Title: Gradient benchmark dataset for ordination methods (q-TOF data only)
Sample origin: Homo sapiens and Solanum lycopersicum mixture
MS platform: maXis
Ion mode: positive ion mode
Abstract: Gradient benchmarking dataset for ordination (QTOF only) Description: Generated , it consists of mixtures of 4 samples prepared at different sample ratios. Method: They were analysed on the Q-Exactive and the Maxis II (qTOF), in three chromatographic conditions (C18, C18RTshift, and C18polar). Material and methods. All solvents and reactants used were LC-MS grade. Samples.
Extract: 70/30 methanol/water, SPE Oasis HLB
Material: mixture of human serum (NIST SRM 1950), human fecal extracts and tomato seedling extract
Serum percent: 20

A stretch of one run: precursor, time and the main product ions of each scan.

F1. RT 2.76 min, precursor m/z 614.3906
strong (>30%): 133.0859 177.1120
medium (5-30%): 89.0607 144.0764 166.0884 175.0971 221.1398 283.1768 299.1783 393.2114

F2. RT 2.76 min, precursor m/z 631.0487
strong (>30%): 133.0860 177.1137 283.1769
medium (5-30%): 166.0901 175.0970 177.0532 188.1028 199.0933 221.1395 525.2853

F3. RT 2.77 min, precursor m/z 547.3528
strong (>30%): 297.1598 298.1680 422.2439
medium (5-30%): 225.1401 271.1458 272.1542 273.1581 299.1723 423.2498
weak (<5%): 424.2548

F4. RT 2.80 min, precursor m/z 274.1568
strong (>30%): 189.0547
medium (5-30%): 115.0547 123.0435 133.0654 143.0497 147.0448 152.1089 161.0621 171.0480 190.0575

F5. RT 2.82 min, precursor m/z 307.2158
strong (>30%): 122.0957 182.1180
medium (5-30%): 119.0860 123.0999 126.0913 164.1099 180.1060 183.1203 247.1842
weak (<5%): 136.1118

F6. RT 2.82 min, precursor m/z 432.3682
strong (>30%): 161.1321 255.2113 273.2238 414.3387 415.3433
medium (5-30%): 84.0794 274.2282 385.3086 412.3296 430.3388

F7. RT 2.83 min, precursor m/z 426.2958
strong (>30%): 301.1914
medium (5-30%): 122.0940 180.1042 227.1542 272.1540 300.1855 302.1929
weak (<5%): 303.1958

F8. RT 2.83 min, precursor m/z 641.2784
strong (>30%): 307.0966 325.1068 351.0890
medium (5-30%): 121.0639 201.0559 293.0790 326.1145 380.1158 462.1892 602.0192

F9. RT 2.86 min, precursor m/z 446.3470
strong (>30%): 161.1333 271.2064 273.2220 428.3166 430.3339
medium (5-30%): 156.1009 255.2116 272.2110 429.3220 431.3362

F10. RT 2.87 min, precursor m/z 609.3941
strong (>30%): 359.1963 484.2831
medium (5-30%): 166.0854 180.1028 360.1981 482.1506 485.2826 486.2847
weak (<5%): 194.1167 358.1868

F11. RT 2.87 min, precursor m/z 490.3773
strong (>30%): 273.2223 412.3224
medium (5-30%): 135.0804 147.0811 149.0964 161.1330 255.2113 274.2253 413.3230 443.3171

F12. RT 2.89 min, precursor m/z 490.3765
strong (>30%): 161.1329 255.2110 273.2220
medium (5-30%): 135.0799 147.0796 149.0952 274.2256 383.2953 412.3224 443.3163
